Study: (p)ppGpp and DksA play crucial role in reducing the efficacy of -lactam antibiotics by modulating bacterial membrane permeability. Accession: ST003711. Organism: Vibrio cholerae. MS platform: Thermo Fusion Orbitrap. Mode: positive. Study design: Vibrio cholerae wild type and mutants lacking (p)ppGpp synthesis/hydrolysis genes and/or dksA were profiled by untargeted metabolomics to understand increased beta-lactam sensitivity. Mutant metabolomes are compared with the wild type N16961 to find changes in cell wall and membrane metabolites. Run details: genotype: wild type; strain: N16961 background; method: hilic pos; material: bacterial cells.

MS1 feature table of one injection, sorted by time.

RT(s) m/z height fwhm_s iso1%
383 274.176 5.8e4 7 -
383 434.926 4.5e4 11 -
383 110.071 3.3e4 23 -
383 351.059 2.8e4 9 -
383 325.113 2.7e4 9 -
383 200.032 2.5e4 11 -
383 570.859 2.5e4 9 -
383 229.130 2.3e4 7 -
383 127.039 2.2e4 11 -
383 386.047 1.8e4 11 -
383 537.954 1.8e4 9 -
383 668.836 1.4e4 11 -
383 554.885 1.4e4 11 -
383 113.071 1.2e4 11 -
383 247.048 1.1e4 39 -
383 207.005 1.1e4 7 -
383 706.791 1.1e4 11 -
383 244.202 1.0e4 14 -
383 690.818 8.8e3 9 -
383 370.850 8.3e3 7 -
383 497.948 7.4e3 11 -
385 506.783 3.3e4 12 -
385 272.873 3.0e4 16 -
385 465.993 2.1e4 28 -
385 329.004 1.2e4 18 -
385 384.866 1.2e4 23 -
385 608.814 1.1e4 12 -
385 626.742 9.8e3 7 -
385 395.071 9.4e3 11 -
385 346.910 8.2e3 9 -
385 136.105 7.0e3 21 -
385 356.876 6.7e3 7 -
385 559.915 6.4e3 19 -
387 500.175 7.2e4 7 -
387 291.130 5.8e4 7 -
387 544.739 5.8e4 12 -
387 528.765 4.7e4 14 -
387 408.806 4.0e4 12 -
387 490.809 2.3e4 11 -
387 256.899 2.2e4 16 -
387 414.814 2.2e4 21 -
387 512.791 1.4e4 11 -
387 404.026 1.3e4 14 -
387 266.106 1.3e4 14 -
387 642.716 1.2e4 9 -
387 410.804 1.1e4 9 -
387 530.762 1.0e4 9 -
387 292.818 1.0e4 19 -
387 584.692 9.1e3 9 -
387 762.674 8.5e3 7 -
387 648.724 7.8e3 11 -
387 444.032 7.1e3 16 -
387 778.648 6.8e3 7 -
387 235.190 6.1e3 11 -
389 176.894 7.1e4 25 -
389 446.762 6.5e4 19 -
389 312.827 5.3e4 19 -
389 230.186 2.8e4 9 -
389 566.721 2.8e4 14 -
389 296.853 2.5e4 19 -
389 392.832 2.2e4 16 -
389 664.698 2.1e4 11 -
389 441.111 2.1e4 5 -
389 448.760 2.0e4 16 -
389 680.672 1.6e4 11 -
389 546.736 1.5e4 14 -
389 702.653 1.3e4 12 -
389 361.245 1.2e4 12 -
389 160.920 8.6e3 16 -
389 718.627 8.5e3 11 -
389 522.692 7.1e3 9 -
389 276.844 6.8e3 12 -
389 199.206 6.6e3 26 -
389 269.211 6.1e3 12 -
390 427.095 5.5e4 9 -
390 278.881 3.4e4 18 -
390 142.948 1.9e4 30 -
390 465.051 1.8e4 5 -
390 432.786 1.7e4 16 -
390 550.746 1.2e4 14 -
390 604.677 9.4e3 11 -
390 470.742 8.2e3 12 -
390 486.716 7.9e3 14 -
392 430.788 6.0e4 19 -
392 320.145 5.5e4 7 -
392 484.717 2.4e4 16 -
392 582.695 2.3e4 14 -
392 520.694 1.3e4 11 -
392 133.086 9.0e3 39 -
392 283.225 8.3e3 28 -
392 504.720 8.1e3 12 -
392 248.829 7.4e3 32 -
392 309.227 7.3e3 19 -
392 370.841 6.2e3 16 -
392 238.165 5.9e3 9 -
394 217.168 8.0e4 9 -
394 111.055 7.4e4 41 -
394 254.127 6.5e4 9 -
394 368.787 3.8e4 25 -
394 332.811 3.5e4 28 -
394 468.744 2.9e4 16 -
394 386.759 2.0e4 26 -
394 424.715 1.5e4 28 -
394 542.676 1.3e4 21 -
394 452.770 1.2e4 12 -
394 411.780 1.0e4 19 -
394 558.650 9.9e3 16 -
394 264.090 8.9e3 7 -
394 275.848 8.8e3 34 -
394 238.153 8.0e3 7 -
394 544.674 7.6e3 11 -
394 139.123 6.3e3 16 -
396 214.850 6.1e4 46 -
396 348.785 4.1e4 28 -
396 384.761 3.6e4 25 -
396 254.161 1.5e4 7 -
396 482.673 1.1e4 30 -
396 112.112 9.5e3 30 -
396 315.253 8.5e3 42 -
396 392.767 7.3e3 26 -
396 81.045 7.2e3 12 -
396 170.129 5.9e3 9 -
397 180.904 3.1e4 35 -
397 422.717 2.6e4 30 -
397 289.274 2.4e4 138 -
397 370.785 1.9e4 26 -
397 164.128 1.6e4 7 -
397 416.915 1.4e4 26 -
397 480.676 1.3e4 14 -
397 187.157 1.3e4 7 -
397 348.738 9.7e3 26 -
397 386.741 8.3e3 12 -
397 290.780 7.2e3 23 -
399 143.118 4.1e4 14 -
399 406.743 3.2e4 32 -
399 344.743 2.8e4 32 -
399 324.758 2.1e4 32 -
399 308.784 1.9e4 32 -
399 498.647 1.1e4 23 -
399 496.650 1.0e4 28 -
399 444.699 9.1e3 28 -
399 98.975 8.4e3 28 -
399 263.249 7.5e3 37 -
399 466.699 7.2e3 12 -
399 81.070 6.8e3 32 -
399 200.184 6.4e3 16 -
401 279.272 4.2e4 150 -
401 202.155 4.1e4 9 -
401 210.170 3.3e4 352 -
401 663.091 2.7e4 7 -
401 360.717 2.2e4 34 -
401 272.808 2.1e4 32 -
401 260.053 1.6e4 16 -
401 104.992 1.5e4 51 -
401 316.837 1.5e4 34 -
401 215.125 1.2e4 49 -
401 418.676 1.1e4 26 -
401 298.009 1.1e4 10 -
401 96.045 1.1e4 12 -
401 221.138 1.1e4 48 -
401 327.008 1.0e4 37 -
401 195.123 1.0e4 39 -
401 276.155 1.0e4 7 -
401 452.322 9.5e3 37 -
401 337.314 7.9e3 30 -
401 546.653 7.3e3 9 -
401 158.165 7.3e3 21 -
401 454.871 7.0e3 12 -
401 427.378 6.1e3 18 -
403 153.100 7.8e4 9 -
403 527.158 6.8e4 7 -
403 487.166 6.2e4 7 -
403 325.113 5.7e4 7 -
403 113.107 5.3e4 302 -
403 679.065 5.2e4 7 -
403 617.065 5.1e4 7 -
403 505.176 4.3e4 7 -
403 288.782 2.9e4 35 -
403 72.045 2.9e4 12 -
403 601.091 2.8e4 7 -
403 115.088 2.8e4 9 -
403 198.876 2.6e4 35 -
403 371.316 2.2e4 223 -
403 619.062 2.1e4 7 -
403 436.647 1.8e4 21 -
403 247.227 1.8e4 85 -
403 225.196 1.4e4 299 -
403 391.284 1.4e4 83 -
403 364.712 1.2e4 28 -
403 282.222 1.2e4 42 -
403 352.814 1.2e4 32 -
403 264.253 1.1e4 46 -
403 293.175 1.1e4 42 -
403 71.086 9.6e3 51 -
403 290.813 8.1e3 26 -
403 320.288 7.6e3 41 -
403 458.694 7.4e3 19 -
403 232.855 7.0e3 30 -
403 156.150 6.6e3 16 -
403 286.238 6.5e3 37 -
